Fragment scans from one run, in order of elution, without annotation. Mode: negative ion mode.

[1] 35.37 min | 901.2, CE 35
masses = { 601.1, 707.1, 708.2, 721.2, 725.0, 726.1, 739.0, 740.1, 751.1 };
heights = { 3, 100, 33, 6, 54, 17, 24, 7, 2 };

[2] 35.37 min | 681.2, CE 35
masses = { 637.1, 638.0 };
heights = { 100, 8 };

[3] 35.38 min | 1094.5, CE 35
masses = { 1046.3, 1048.2 };
heights = { 7, 100 };

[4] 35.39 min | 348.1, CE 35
masses = { 207.0, 208.1, 278.8, 290.9, 304.0, 305.0 };
heights = { 96, 3, 3, 28, 100, 5 };

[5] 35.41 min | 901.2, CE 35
masses = { 707.1, 708.1, 721.1, 725.1, 726.1, 739.1, 740.2, 751.1 };
heights = { 100, 29, 3, 51, 17, 22, 7, 3 };

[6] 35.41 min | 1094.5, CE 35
masses = { 1046.2, 1047.6, 1048.3 };
heights = { 8, 9, 100 };

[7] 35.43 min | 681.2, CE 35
masses = { 637.0, 638.0 };
heights = { 100, 13 };

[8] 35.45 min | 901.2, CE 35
masses = { 707.0, 708.2, 721.2, 725.1, 726.2, 739.0, 740.2, 751.1 };
heights = { 100, 30, 5, 54, 17, 22, 8, 4 };

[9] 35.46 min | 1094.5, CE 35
masses = { 871.0, 1046.2, 1047.4, 1048.3 };
heights = { 3, 15, 16, 100 };

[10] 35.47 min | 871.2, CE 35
masses = { 593.1, 707.1, 708.1, 725.0, 726.1, 751.0 };
heights = { 2, 100, 32, 84, 26, 6 };

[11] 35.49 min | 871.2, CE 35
masses = { 707.1, 708.2, 725.1, 726.1, 751.1 };
heights = { 100, 32, 93, 29, 6 };

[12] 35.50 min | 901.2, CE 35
masses = { 601.2, 695.4, 707.1, 708.2, 721.1, 725.1, 726.1, 739.1, 740.2, 853.4 };
heights = { 3, 3, 100, 30, 5, 46, 15, 18, 6, 3 };

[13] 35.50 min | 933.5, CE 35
masses = { 609.3, 726.1, 753.3, 754.3, 771.3, 772.3, 773.3, 915.4, 916.3, 917.3 };
heights = { 6, 3, 23, 8, 100, 44, 11, 42, 19, 7 };

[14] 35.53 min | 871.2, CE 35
masses = { 707.1, 708.2, 725.0, 726.0, 751.0, 752.0 };
heights = { 100, 35, 90, 28, 6, 2 };

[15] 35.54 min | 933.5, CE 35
masses = { 609.3, 741.1, 753.3, 754.3, 771.4, 772.3, 773.4, 915.3, 916.3, 917.4 };
heights = { 7, 4, 25, 11, 100, 46, 8, 38, 16, 6 };

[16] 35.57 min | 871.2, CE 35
masses = { 707.1, 708.1, 725.1, 726.1, 751.1 };
heights = { 100, 29, 81, 27, 5 };

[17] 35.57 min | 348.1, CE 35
masses = { 207.0, 208.0, 278.8, 291.0, 304.0, 305.1 };
heights = { 90, 3, 3, 26, 100, 4 };

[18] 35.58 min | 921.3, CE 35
masses = { 301.1, 609.1, 723.0, 724.0, 741.1, 742.1, 877.1, 878.2, 903.1, 904.2 };
heights = { 4, 5, 30, 10, 100, 31, 47, 21, 3, 3 };

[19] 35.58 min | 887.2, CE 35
masses = { 723.1, 724.1, 741.1, 742.1 };
heights = { 9, 3, 100, 30 };

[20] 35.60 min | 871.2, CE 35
masses = { 707.1, 708.2, 725.1, 726.1, 751.0 };
heights = { 100, 30, 90, 28, 6 };

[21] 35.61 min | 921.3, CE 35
masses = { 301.0, 609.0, 723.1, 724.1, 741.1, 742.0, 877.1, 878.1, 903.0 };
heights = { 4, 5, 31, 10, 100, 33, 48, 19, 4 };

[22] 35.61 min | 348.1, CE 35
masses = { 207.0, 208.0, 290.8, 304.0, 305.1 };
heights = { 89, 5, 26, 100, 9 };

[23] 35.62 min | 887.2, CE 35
masses = { 723.1, 724.1, 741.1, 742.2 };
heights = { 10, 4, 100, 31 };

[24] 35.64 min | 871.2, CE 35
masses = { 575.1, 707.1, 708.1, 725.1, 726.1, 751.0 };
heights = { 2, 100, 31, 89, 28, 7 };

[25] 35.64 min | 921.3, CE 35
masses = { 301.1, 609.1, 619.1, 723.0, 724.1, 741.1, 742.1, 877.1, 878.1, 903.2 };
heights = { 4, 6, 3, 35, 9, 100, 34, 50, 18, 4 };

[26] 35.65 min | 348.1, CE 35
masses = { 207.0, 208.0, 278.9, 291.0, 304.0, 305.0 };
heights = { 92, 3, 3, 24, 100, 5 };

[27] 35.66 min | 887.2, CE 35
masses = { 723.1, 741.1, 742.2 };
heights = { 10, 100, 32 };

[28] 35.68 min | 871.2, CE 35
masses = { 707.1, 708.2, 725.1, 726.2, 751.1 };
heights = { 100, 35, 92, 30, 8 };

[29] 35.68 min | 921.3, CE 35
masses = { 301.1, 609.2, 723.1, 724.1, 741.1, 742.2, 877.1, 878.2, 903.0 };
heights = { 3, 6, 27, 10, 100, 30, 43, 15, 4 };

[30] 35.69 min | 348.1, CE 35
masses = { 206.9, 208.1, 279.0, 290.9, 304.0, 305.1 };
heights = { 95, 4, 3, 23, 100, 5 };

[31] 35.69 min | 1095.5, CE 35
masses = { 871.1, 872.1, 873.0, 874.1, 931.4, 933.4, 1047.3, 1048.2, 1049.2, 1050.2 };
heights = { 29, 47, 10, 7, 29, 13, 87, 100, 65, 8 };

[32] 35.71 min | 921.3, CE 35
masses = { 301.1, 609.1, 619.2, 723.1, 724.1, 741.1, 742.2, 877.1, 878.1, 903.1 };
heights = { 3, 5, 2, 31, 9, 100, 33, 48, 19, 4 };

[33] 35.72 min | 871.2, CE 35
masses = { 707.1, 708.1, 725.1, 726.1, 751.1, 752.1 };
heights = { 100, 33, 94, 31, 5, 3 };

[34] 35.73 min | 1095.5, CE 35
masses = { 871.0, 872.1, 887.4, 931.2, 1047.2, 1048.3, 1049.2, 1050.0, 1051.3, 1077.0 };
heights = { 17, 42, 17, 24, 100, 92, 32, 14, 11, 12 };

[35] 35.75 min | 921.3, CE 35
masses = { 301.1, 609.1, 610.1, 723.0, 724.1, 741.1, 742.1, 877.1, 878.1, 903.1 };
heights = { 3, 6, 2, 33, 10, 100, 29, 53, 17, 4 };

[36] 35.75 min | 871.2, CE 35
masses = { 707.1, 708.1, 725.1, 726.2, 751.1 };
heights = { 100, 37, 94, 29, 5 };

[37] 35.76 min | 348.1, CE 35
masses = { 207.0, 208.1, 278.9, 290.9, 304.0, 305.1 };
heights = { 99, 4, 3, 25, 100, 5 };

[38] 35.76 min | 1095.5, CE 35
masses = { 871.4, 872.1, 888.2, 931.4, 932.4, 933.3, 1047.2, 1048.3, 1049.2, 1060.4 };
heights = { 10, 11, 11, 32, 17, 13, 100, 73, 16, 9 };

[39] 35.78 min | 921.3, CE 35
masses = { 301.2, 609.0, 610.0, 723.1, 724.2, 741.0, 742.2, 877.1, 878.2, 903.2 };
heights = { 4, 6, 3, 32, 10, 100, 33, 51, 20, 4 };

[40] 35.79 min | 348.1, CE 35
masses = { 207.0, 208.1, 279.0, 290.9, 304.1, 305.1 };
heights = { 99, 3, 3, 27, 100, 5 };

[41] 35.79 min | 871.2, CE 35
masses = { 707.1, 708.1, 725.1, 726.1, 751.1 };
heights = { 100, 36, 90, 26, 6 };

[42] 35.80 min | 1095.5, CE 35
masses = { 872.4, 887.1, 888.1, 931.1, 932.2, 933.2, 1047.2, 1048.3, 1049.2, 1075.0 };
heights = { 13, 19, 14, 73, 26, 15, 100, 70, 32, 20 };

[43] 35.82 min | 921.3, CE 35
masses = { 609.0, 619.1, 723.1, 724.1, 741.0, 742.1, 877.1, 878.1, 901.2, 903.1 };
heights = { 5, 2, 32, 11, 100, 34, 50, 21, 3, 6 };

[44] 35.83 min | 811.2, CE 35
masses = { 300.0, 301.1, 545.0, 591.1, 592.1, 609.1, 723.0, 724.2, 741.1, 742.1 };
heights = { 10, 5, 2, 4, 2, 5, 54, 18, 100, 29 };

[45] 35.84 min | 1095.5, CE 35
masses = { 741.1, 872.2, 887.0, 888.2, 931.1, 932.0, 1047.3, 1048.4, 1049.4, 1075.3 };
heights = { 10, 15, 15, 13, 57, 22, 100, 84, 40, 9 };

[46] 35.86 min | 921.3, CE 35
masses = { 301.1, 609.0, 619.1, 723.1, 724.1, 741.1, 742.1, 877.1, 878.2, 903.3 };
heights = { 5, 6, 3, 32, 10, 100, 33, 49, 18, 4 };

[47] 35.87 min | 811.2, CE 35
masses = { 300.0, 301.0, 591.1, 609.0, 723.0, 724.1, 741.1, 742.0, 793.0 };
heights = { 8, 5, 5, 4, 54, 18, 100, 32, 2 };

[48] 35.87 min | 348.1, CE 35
masses = { 206.9, 208.0, 278.9, 290.9, 304.0, 305.1 };
heights = { 95, 8, 3, 29, 100, 9 };

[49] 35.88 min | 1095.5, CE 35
masses = { 871.8, 887.3, 931.1, 932.1, 1047.2, 1048.3, 1049.2, 1060.3, 1073.2, 1075.7 };
heights = { 14, 35, 81, 31, 100, 79, 38, 14, 20, 42 };

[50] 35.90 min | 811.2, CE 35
masses = { 300.1, 301.1, 591.2, 609.1, 610.1, 679.1, 723.1, 724.1, 741.1, 742.2 };
heights = { 8, 5, 6, 5, 2, 2, 53, 18, 100, 32 };

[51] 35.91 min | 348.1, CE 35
masses = { 207.0, 208.0, 278.8, 290.9, 304.1, 305.1 };
heights = { 94, 4, 3, 26, 100, 5 };

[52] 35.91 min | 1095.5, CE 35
masses = { 872.1, 887.3, 888.4, 931.0, 932.3, 1047.3, 1048.3, 1049.3, 1050.1, 1075.3 };
heights = { 10, 17, 13, 63, 20, 100, 95, 22, 12, 19 };

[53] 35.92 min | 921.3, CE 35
masses = { 723.1, 724.0, 741.1, 742.1, 743.2, 876.5, 877.2, 878.2, 879.3, 903.1 };
heights = { 31, 11, 100, 42, 10, 8, 58, 21, 9, 5 };

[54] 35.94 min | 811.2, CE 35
masses = { 271.0, 300.0, 301.0, 591.1, 609.1, 723.1, 724.1, 741.1, 742.1 };
heights = { 2, 7, 6, 6, 5, 56, 16, 100, 33 };

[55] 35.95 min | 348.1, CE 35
masses = { 207.0, 208.1, 278.9, 290.9, 304.1, 305.1 };
heights = { 100, 4, 3, 26, 100, 5 };

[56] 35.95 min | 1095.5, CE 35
masses = { 889.2, 931.3, 932.0, 1046.5, 1047.2, 1048.1, 1049.0, 1060.2, 1073.5, 1075.7 };
heights = { 15, 39, 31, 34, 100, 88, 49, 29, 16, 23 };

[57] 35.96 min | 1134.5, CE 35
masses = { 1088.2 };
heights = { 100 };

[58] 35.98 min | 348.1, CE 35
masses = { 207.0, 208.0, 290.9, 304.0, 305.1 };
heights = { 94, 3, 23, 100, 4 };

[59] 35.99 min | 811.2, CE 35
masses = { 299.9, 301.1, 591.3, 609.0, 723.1, 724.1, 741.0, 742.0, 765.0, 792.2 };
heights = { 7, 5, 5, 5, 52, 16, 100, 31, 4, 2 };

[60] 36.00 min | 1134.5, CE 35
masses = { 1088.2 };
heights = { 100 };

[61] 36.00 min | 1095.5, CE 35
masses = { 887.8, 931.2, 932.0, 1047.1, 1048.3, 1049.2, 1059.8, 1060.5, 1075.4, 1076.7 };
heights = { 24, 28, 24, 75, 100, 24, 28, 44, 19, 21 };

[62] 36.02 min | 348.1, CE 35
masses = { 207.0, 208.0, 279.0, 290.9, 304.0, 305.2 };
heights = { 90, 3, 2, 25, 100, 4 };

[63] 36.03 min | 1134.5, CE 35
masses = { 1088.2 };
heights = { 100 };

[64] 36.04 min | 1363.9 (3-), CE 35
masses = { 1326.0, 1327.4, 1330.4, 1331.3, 1337.4, 1340.3, 1341.1, 1342.1, 1343.1, 1348.1 };
heights = { 34, 46, 71, 39, 84, 43, 47, 100, 37, 26 };

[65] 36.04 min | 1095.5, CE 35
masses = { 887.7, 889.3, 931.2, 932.3, 969.7, 981.6, 1047.4, 1048.3, 1049.3, 1060.2 };
heights = { 17, 10, 17, 22, 10, 12, 77, 71, 37, 100 };

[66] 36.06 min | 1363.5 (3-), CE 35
masses = { 1319.2, 1327.3, 1330.4, 1331.4, 1336.9, 1337.7, 1340.4, 1341.2, 1342.0, 1343.0 };
heights = { 24, 50, 81, 65, 33, 41, 35, 49, 100, 35 };

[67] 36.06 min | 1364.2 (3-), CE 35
masses = { 1327.3, 1330.5, 1331.4, 1336.6, 1337.3, 1338.1, 1340.4, 1341.6, 1342.5, 1348.5 };
heights = { 39, 73, 41, 26, 25, 29, 25, 100, 49, 24 };

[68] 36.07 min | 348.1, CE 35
masses = { 206.9, 208.0, 278.8, 290.8, 304.0, 305.1 };
heights = { 94, 4, 3, 26, 100, 7 };

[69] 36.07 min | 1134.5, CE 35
masses = { 1088.2 };
heights = { 100 };

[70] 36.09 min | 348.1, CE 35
masses = { 206.9, 208.1, 278.8, 290.8, 304.0, 305.1 };
heights = { 100, 3, 2, 27, 96, 6 };

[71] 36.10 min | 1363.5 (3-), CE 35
masses = { 1326.6, 1327.5, 1330.8, 1331.6, 1337.9, 1340.1, 1341.0, 1341.7, 1342.5, 1348.3 };
heights = { 34, 43, 80, 38, 36, 27, 50, 69, 100, 31 };

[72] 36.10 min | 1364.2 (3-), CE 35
masses = { 1327.3, 1330.2, 1331.0, 1335.0, 1337.0, 1337.7, 1340.7, 1341.5, 1342.3, 1348.9 };
heights = { 36, 56, 75, 35, 39, 47, 38, 81, 100, 41 };

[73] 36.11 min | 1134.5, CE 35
masses = { 1088.2 };
heights = { 100 };

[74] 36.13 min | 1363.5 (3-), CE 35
masses = { 1326.4, 1327.2, 1328.0, 1330.3, 1331.1, 1336.7, 1337.5, 1340.5, 1341.3, 1342.0 };
heights = { 27, 43, 30, 40, 74, 27, 29, 39, 38, 100 };

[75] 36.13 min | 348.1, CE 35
masses = { 206.9, 208.0, 278.9, 291.0, 304.0, 305.0 };
heights = { 98, 4, 3, 24, 100, 5 };

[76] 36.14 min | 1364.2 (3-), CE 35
masses = { 1316.0, 1319.1, 1327.2, 1330.2, 1331.0, 1336.8, 1340.4, 1341.2, 1342.0, 1342.7 };
heights = { 43, 42, 52, 60, 100, 41, 69, 73, 95, 94 };

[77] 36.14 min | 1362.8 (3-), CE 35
masses = { 1319.4, 1326.8, 1327.5, 1329.6, 1330.5, 1336.9, 1337.6, 1340.3, 1341.4, 1342.4 };
heights = { 30, 40, 31, 28, 83, 41, 41, 35, 100, 63 };

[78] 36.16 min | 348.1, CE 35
masses = { 207.0, 208.1, 278.8, 290.9, 304.0, 305.1 };
heights = { 100, 5, 3, 28, 99, 6 };

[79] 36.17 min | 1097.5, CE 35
masses = { 747.0, 933.2, 934.2, 1030.7, 1049.2, 1050.2, 1051.2, 1060.4, 1061.2, 1078.1 };
heights = { 17, 15, 23, 18, 22, 100, 99, 71, 19, 16 };

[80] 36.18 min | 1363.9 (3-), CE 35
masses = { 1320.9, 1326.7, 1327.6, 1330.6, 1331.6, 1337.3, 1341.4, 1342.1, 1342.7, 1348.3 };
heights = { 37, 52, 33, 80, 50, 65, 100, 48, 65, 35 };

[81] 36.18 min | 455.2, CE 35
masses = { 262.9, 271.0, 302.9, 319.0, 356.6, 408.6, 409.7, 410.9, 411.9, 436.8 };
heights = { 9, 23, 9, 9, 10, 77, 31, 34, 100, 11 };

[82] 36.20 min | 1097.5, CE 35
masses = { 935.3, 1009.6, 1048.4, 1049.9, 1050.8, 1051.5, 1060.3, 1061.6, 1075.5, 1077.3 };
heights = { 7, 13, 8, 100, 29, 13, 28, 8, 10, 8 };

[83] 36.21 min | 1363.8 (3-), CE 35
masses = { 1327.4, 1329.7, 1330.5, 1331.4, 1334.5, 1337.4, 1338.3, 1340.4, 1341.3, 1342.1 };
heights = { 50, 24, 50, 64, 24, 36, 25, 29, 45, 100 };

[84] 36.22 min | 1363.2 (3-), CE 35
masses = { 1316.3, 1326.8, 1327.6, 1330.2, 1330.8, 1336.9, 1337.6, 1340.7, 1341.7, 1342.6 };
heights = { 34, 56, 44, 44, 60, 37, 52, 36, 100, 62 };

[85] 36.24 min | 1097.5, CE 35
masses = { 663.3, 933.3, 934.7, 1049.3, 1050.3, 1051.1, 1053.6, 1060.3, 1061.4, 1075.4 };
heights = { 9, 19, 10, 22, 100, 29, 6, 16, 6, 18 };

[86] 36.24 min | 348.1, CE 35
masses = { 207.0, 208.1, 278.9, 290.9, 304.0, 305.1 };
heights = { 92, 4, 2, 26, 100, 5 };

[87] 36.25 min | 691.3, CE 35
masses = { 409.2, 410.1, 528.9, 608.8, 643.8, 644.9, 645.6, 647.2, 658.0, 659.2 };
heights = { 100, 22, 7, 5, 11, 6, 7, 5, 5, 6 };

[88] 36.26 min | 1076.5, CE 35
masses = { 915.3, 1028.3, 1029.8, 1030.4 };
heights = { 4, 4, 21, 100 };

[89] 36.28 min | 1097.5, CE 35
masses = { 741.0, 933.4, 1049.3, 1050.4, 1051.5, 1060.2, 1061.3, 1062.4, 1075.4, 1076.4 };
heights = { 10, 21, 42, 100, 18, 8, 9, 10, 16, 9 };

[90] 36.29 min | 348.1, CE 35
masses = { 206.9, 207.9, 278.9, 290.9, 304.0, 304.9 };
heights = { 94, 3, 2, 23, 100, 5 };

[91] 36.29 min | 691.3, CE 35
masses = { 265.2, 409.1, 410.1, 529.3, 589.1, 643.6, 644.8, 645.9, 672.2, 673.3 };
heights = { 6, 100, 24, 7, 8, 5, 8, 10, 5, 5 };

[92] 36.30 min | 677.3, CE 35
masses = { 520.0, 615.2, 617.1, 618.2, 643.1, 644.1, 645.2, 646.2, 659.1, 660.2 };
heights = { 16, 10, 100, 42, 51, 23, 34, 9, 70, 24 };

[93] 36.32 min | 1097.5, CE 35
masses = { 662.9, 933.2, 934.5, 1049.6, 1050.4, 1051.5, 1060.2, 1062.5, 1075.6, 1076.3 };
heights = { 9, 42, 25, 15, 100, 36, 27, 11, 25, 10 };

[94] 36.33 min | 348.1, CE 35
masses = { 207.0, 208.1, 278.9, 290.9, 304.1, 305.0 };
heights = { 98, 3, 3, 28, 100, 6 };

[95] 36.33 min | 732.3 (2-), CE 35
masses = { 686.2, 709.0 };
heights = { 40, 100 };

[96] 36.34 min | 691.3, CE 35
masses = { 409.2, 410.2, 554.9, 589.1, 622.7, 644.1, 647.4, 657.1, 659.0, 673.2 };
heights = { 100, 16, 3, 8, 3, 4, 4, 5, 7, 5 };

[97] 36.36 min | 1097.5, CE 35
masses = { 741.3, 933.3, 934.3, 936.2, 1034.2, 1049.4, 1050.3, 1051.2, 1060.2, 1075.5 };
heights = { 11, 17, 22, 9, 8, 69, 100, 67, 19, 25 };

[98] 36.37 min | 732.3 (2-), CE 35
masses = { 686.2, 709.0 };
heights = { 41, 100 };

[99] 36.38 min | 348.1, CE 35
masses = { 207.0, 208.1, 278.8, 290.8, 304.0, 305.1 };
heights = { 96, 5, 3, 25, 100, 7 };

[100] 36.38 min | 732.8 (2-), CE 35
masses = { 686.4, 709.1, 710.1 };
heights = { 37, 100, 4 };

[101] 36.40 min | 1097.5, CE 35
masses = { 729.1, 831.1, 933.3, 934.6, 1049.4, 1050.4, 1051.4, 1059.4, 1060.4, 1075.2 };
heights = { 7, 8, 29, 16, 30, 100, 32, 8, 11, 7 };

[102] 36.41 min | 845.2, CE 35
masses = { 300.0, 301.1, 591.0, 609.1, 705.1, 723.1, 724.1 };
heights = { 5, 4, 4, 5, 2, 100, 33 };

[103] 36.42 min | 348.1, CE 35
masses = { 206.9, 208.1, 278.9, 290.9, 304.0, 305.0 };
heights = { 100, 3, 3, 29, 99, 5 };

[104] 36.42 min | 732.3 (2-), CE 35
masses = { 686.3, 709.2 };
heights = { 41, 100 };

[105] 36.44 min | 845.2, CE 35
masses = { 300.0, 301.1, 591.0, 609.1, 723.1, 724.1 };
heights = { 4, 3, 4, 4, 100, 29 };

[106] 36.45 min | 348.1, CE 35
masses = { 207.0, 208.1, 278.8, 290.8, 304.0, 305.1 };
heights = { 95, 2, 3, 27, 100, 5 };

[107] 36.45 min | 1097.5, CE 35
masses = { 663.0, 933.0, 933.9, 935.2, 1005.0, 1049.4, 1050.4, 1051.3, 1062.3, 1075.7 };
heights = { 18, 20, 19, 33, 16, 84, 100, 43, 27, 19 };

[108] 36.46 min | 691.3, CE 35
masses = { 335.2, 409.2, 410.2, 554.7, 621.7, 631.1, 645.1, 646.3, 647.4, 672.9 };
heights = { 8, 100, 12, 11, 8, 8, 12, 7, 6, 7 };

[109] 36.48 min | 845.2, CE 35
masses = { 300.0, 301.0, 591.1, 609.0, 723.1, 724.1 };
heights = { 5, 3, 4, 4, 100, 30 };

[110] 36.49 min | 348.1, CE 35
masses = { 207.0, 208.0, 278.9, 290.8, 304.0, 305.0 };
heights = { 100, 3, 3, 27, 97, 6 };

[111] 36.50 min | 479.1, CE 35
masses = { 387.9, 433.0 };
heights = { 3, 100 };

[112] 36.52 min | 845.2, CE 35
masses = { 300.0, 301.0, 591.2, 609.0, 723.1, 724.1 };
heights = { 6, 4, 2, 4, 100, 31 };

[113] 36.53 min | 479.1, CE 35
masses = { 433.0 };
heights = { 100 };

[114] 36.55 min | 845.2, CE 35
masses = { 300.1, 301.0, 591.1, 609.1, 723.1, 724.0 };
heights = { 5, 3, 4, 4, 100, 31 };

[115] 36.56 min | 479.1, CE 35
masses = { 433.1 };
heights = { 100 };

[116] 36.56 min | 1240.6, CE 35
masses = { 1194.3 };
heights = { 100 };

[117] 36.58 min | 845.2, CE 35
masses = { 300.0, 300.9, 591.1, 609.0, 705.1, 723.0, 724.1 };
heights = { 5, 5, 4, 4, 2, 100, 35 };

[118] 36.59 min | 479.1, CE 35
masses = { 433.0 };
heights = { 100 };
